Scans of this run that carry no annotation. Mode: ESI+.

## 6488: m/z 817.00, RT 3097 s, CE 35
242.11;6
244.04;4
342.08;3
344.02;10
345.01;2
346.12;16
348.03;8
437.98;34
439.93;100
440.94;17
441.93;40
443.08;6
443.88;3
455.48;3
457.41;8
531.95;4
533.97;10
534.97;3
536.05;5
617.06;2
619.16;6
621.08;2
722.81;2

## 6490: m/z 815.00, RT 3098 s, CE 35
242.16;8
244.13;3
342.08;3
343.93;18
344.96;4
346.03;19
348.21;3
437.91;99
438.98;21
439.94;100
441.03;10
441.95;17
455.11;3
455.85;4
457.13;3
457.75;5
531.99;13
533.18;3
533.97;12
534.86;2
535.97;3
617.04;5
617.98;2
619.01;6
720.94;3

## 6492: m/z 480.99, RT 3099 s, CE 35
438.00;17
439.22;23
440.00;100
440.98;17
456.74;3
457.58;10

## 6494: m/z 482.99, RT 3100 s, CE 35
439.93;42
440.99;41
441.95;100
442.95;18
457.47;5
458.71;4
459.55;8

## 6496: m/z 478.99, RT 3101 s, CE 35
437.92;100
438.99;17
455.58;10

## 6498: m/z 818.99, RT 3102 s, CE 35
242.05;7
244.18;6
344.08;9
345.95;18
346.94;3
347.95;15
350.05;3
438.01;20
439.22;8
439.96;100
440.95;25
441.93;99
442.91;14
444.04;15
457.53;3
459.56;3
533.95;16
535.15;5
535.98;13
536.93;3
619.18;7
620.07;2
621.03;3
722.68;2

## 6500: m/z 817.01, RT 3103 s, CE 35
242.15;7
244.09;4
344.07;9
345.99;15
348.00;5
437.94;43
439.14;13
439.98;100
441.06;15
442.01;29
442.99;3
455.53;3
456.85;2
457.55;6
531.94;6
533.12;3
533.97;14
534.88;3
535.98;6
617.09;3
618.97;5
621.13;3

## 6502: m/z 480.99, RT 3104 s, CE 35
438.05;56
439.23;16
440.02;100
440.99;11
455.74;4
456.78;2
457.60;9

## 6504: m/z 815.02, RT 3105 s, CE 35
242.10;9
244.11;4
341.98;3
344.00;19
344.98;2
345.97;13
347.99;3
437.94;100
439.00;18
439.98;96
441.00;10
441.95;18
455.57;5
457.50;6
531.96;15
533.16;4
533.94;15
535.95;3
616.98;6
619.10;7

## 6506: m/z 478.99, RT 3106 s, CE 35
437.98;100
438.95;13
454.76;2
455.56;8

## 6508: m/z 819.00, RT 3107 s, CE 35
242.25;9
244.23;4
259.92;3
307.55;4
342.12;3
343.89;5
346.14;12
347.14;4
348.06;12
437.99;17
438.96;3
440.04;100
441.03;25
441.95;92
442.98;21
444.05;12
457.37;7
459.57;3
534.00;12
535.15;7
536.13;12
538.09;3
540.14;4
619.05;3
620.45;3
621.40;4

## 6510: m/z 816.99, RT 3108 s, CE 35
242.14;6
244.09;4
343.99;11
346.01;16
348.09;5
437.96;46
438.94;10
439.99;100
441.00;15
441.97;34
442.99;4
455.56;2
457.55;7
531.91;6
533.93;13
534.92;3
535.94;4
617.09;2
619.06;6

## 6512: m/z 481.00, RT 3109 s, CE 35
437.98;21
438.95;13
439.98;100
441.03;16
457.54;8

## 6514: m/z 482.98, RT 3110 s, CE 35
439.94;100
440.97;23
441.90;68
442.95;11
457.58;8
458.79;3
459.58;6

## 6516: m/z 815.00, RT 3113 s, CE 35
242.04;10
244.11;2
341.88;3
343.95;16
344.92;2
346.01;13
348.01;3
437.95;100
439.05;16
440.00;87
441.01;10
441.95;12
455.46;7
457.48;6
531.95;15
533.04;4
533.91;12
617.07;5
617.96;2
618.98;5

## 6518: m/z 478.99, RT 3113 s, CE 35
438.01;100
439.07;17
455.55;10

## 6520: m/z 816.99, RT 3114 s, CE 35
242.02;7
244.18;4
344.11;11
345.95;16
346.97;3
347.96;7
438.01;36
439.16;15
440.00;100
440.95;18
442.04;45
442.97;3
443.95;4
455.36;4
457.44;7
459.62;5
532.03;4
533.96;14
535.06;6
535.92;6
619.14;6
621.11;3

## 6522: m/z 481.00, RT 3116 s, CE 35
438.00;24
439.21;19
440.00;100
441.00;15
455.61;3
457.49;9

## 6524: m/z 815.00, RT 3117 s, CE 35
242.14;10
244.07;6
342.06;3
344.04;17
345.06;4
346.06;17
348.08;3
402.18;3
437.96;100
439.12;17
439.95;99
441.03;10
442.07;22
455.53;5
456.73;4
457.62;6
531.97;11
533.23;5
534.07;11
617.06;4
618.09;2
619.09;6

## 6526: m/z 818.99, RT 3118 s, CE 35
242.11;8
244.12;5
344.07;8
345.35;3
346.02;16
346.98;3
347.96;12
349.13;2
350.02;3
438.04;17
439.12;6
439.99;100
440.97;16
441.91;85
442.98;10
443.99;14
456.96;2
457.74;5
459.62;5
532.02;2
533.91;14
534.85;3
536.00;15
537.04;3
619.04;5
619.99;3
621.04;5
722.79;3

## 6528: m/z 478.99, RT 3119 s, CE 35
438.00;100
438.93;18
455.61;9

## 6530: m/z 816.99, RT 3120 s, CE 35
242.08;8
244.17;4
342.06;3
343.99;11
345.99;16
347.96;5
437.96;45
439.25;14
440.01;100
441.08;15
442.01;32
442.99;3
455.40;4
456.67;2
457.53;8
459.54;2
531.88;6
533.96;13
535.07;3
536.03;5
617.12;2
619.03;7

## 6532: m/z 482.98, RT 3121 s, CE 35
439.92;65
440.97;34
441.93;100
442.94;18
457.51;7
458.47;3
459.44;10

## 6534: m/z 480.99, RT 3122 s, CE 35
438.00;16
438.98;12
439.98;100
440.97;16
457.59;9

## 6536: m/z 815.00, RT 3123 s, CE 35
242.22;10
244.12;4
246.20;3
342.04;3
343.96;17
344.92;2
346.06;12
347.99;3
437.91;79
438.98;14
439.98;100
440.97;7
442.10;20
455.38;6
456.49;4
457.53;9
459.45;3
531.95;11
532.94;3
533.94;11
535.90;4
617.11;7
619.25;5
720.99;4

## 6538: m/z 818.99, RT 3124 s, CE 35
242.07;6
244.12;5
343.98;8
346.03;16
346.98;3
347.96;12
438.00;20
438.99;6
439.99;100
440.96;19
441.93;82
442.94;13
443.99;12
457.59;6
458.82;3
459.54;4
532.01;3
533.98;13
534.97;3
535.93;12
536.99;3
619.09;6
620.05;2
621.00;5
722.80;3

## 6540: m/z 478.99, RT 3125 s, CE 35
438.01;100
438.95;8
455.02;2
455.66;7

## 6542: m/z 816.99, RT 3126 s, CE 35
242.08;7
244.07;3
288.86;4
343.90;9
346.11;16
348.07;8
438.03;35
438.93;10
439.98;100
441.04;10
442.04;35
443.09;6
457.66;8
458.71;4
531.85;11
533.92;12
534.84;3
535.99;10
619.22;7
621.16;5
722.79;3

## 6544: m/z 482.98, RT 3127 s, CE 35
440.02;40
441.02;33
441.99;100
443.05;15
457.70;4
458.68;4
459.57;9

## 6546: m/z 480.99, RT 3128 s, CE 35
438.01;45
439.19;20
440.03;100
440.98;19
455.68;3
457.34;12

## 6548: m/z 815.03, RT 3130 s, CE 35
242.12;8
244.10;2
341.96;3
344.00;16
345.06;2
346.03;12
437.98;100
439.18;19
439.99;71
441.02;10
442.00;5
455.05;2
455.74;5
457.47;5
531.95;14
532.94;3
533.94;11
617.11;6
619.04;4

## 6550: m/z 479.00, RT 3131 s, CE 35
438.04;100
438.96;12
455.58;7

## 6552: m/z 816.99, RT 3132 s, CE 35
242.13;7
244.07;3
344.02;11
345.30;3
346.09;14
348.07;4
437.94;45
438.95;10
439.97;100
441.03;15
442.00;28
443.05;4
455.63;3
457.58;6
459.59;2
531.97;6
533.25;2
533.98;14
535.00;3
535.96;3
617.12;3
619.12;5
720.83;2

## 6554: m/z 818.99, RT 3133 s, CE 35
242.12;7
244.10;6
343.99;5
346.00;18
347.00;3
348.00;13
349.97;2
437.95;24
439.91;100
440.95;20
441.90;88
442.96;16
444.04;12
457.58;6
458.92;2
459.72;6
531.98;4
533.93;13
534.86;2
535.95;9
619.07;5
620.20;2
621.15;4
722.77;2

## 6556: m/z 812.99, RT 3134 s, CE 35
242.16;10
341.88;6
343.92;20
346.01;8
437.96;100
439.02;16
439.95;50
455.26;10
457.45;11
532.00;9
533.13;4
534.00;14
617.09;5
618.65;4
619.27;2
680.81;3
736.88;7
737.61;8
789.19;3
802.98;7

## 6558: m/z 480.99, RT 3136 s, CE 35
438.32;100
439.43;29
440.12;91
455.58;8
456.70;3
457.52;11

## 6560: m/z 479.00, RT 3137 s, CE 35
438.10;100
438.93;8
455.55;8

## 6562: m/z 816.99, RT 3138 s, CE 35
242.00;4
244.15;5
259.92;2
344.00;11
346.00;15
347.39;3
348.10;7
404.14;3
437.98;41
438.99;12
439.96;100
441.14;23
441.98;41
442.87;5
443.97;5
455.47;2
456.74;2
457.66;5
458.57;2
459.23;4
531.91;8
532.96;4
533.97;12
534.83;6
536.01;4
617.07;3
619.05;9
620.21;4
722.77;3

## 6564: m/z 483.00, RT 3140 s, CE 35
440.27;100
441.30;28
442.08;68
457.06;3
457.67;10
458.80;3
459.57;5

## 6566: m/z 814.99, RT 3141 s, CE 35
242.15;7
244.17;5
342.00;3
343.90;17
344.88;2
346.01;21
347.19;2
348.06;4
354.80;2
402.07;2
437.92;78
439.05;27
439.96;100
441.03;11
442.04;17
455.63;6
457.70;5
459.35;3
532.02;11
534.02;17
536.01;3
550.07;2
617.08;8
619.32;7
720.78;2
722.91;3

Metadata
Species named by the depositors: Lotus japonicus
Acquired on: LTQ-FT (Thermo Fisher Scientific)
Sample: tissue: leaf; organism: Lotus japonicus; ecotype: MG-20
Study: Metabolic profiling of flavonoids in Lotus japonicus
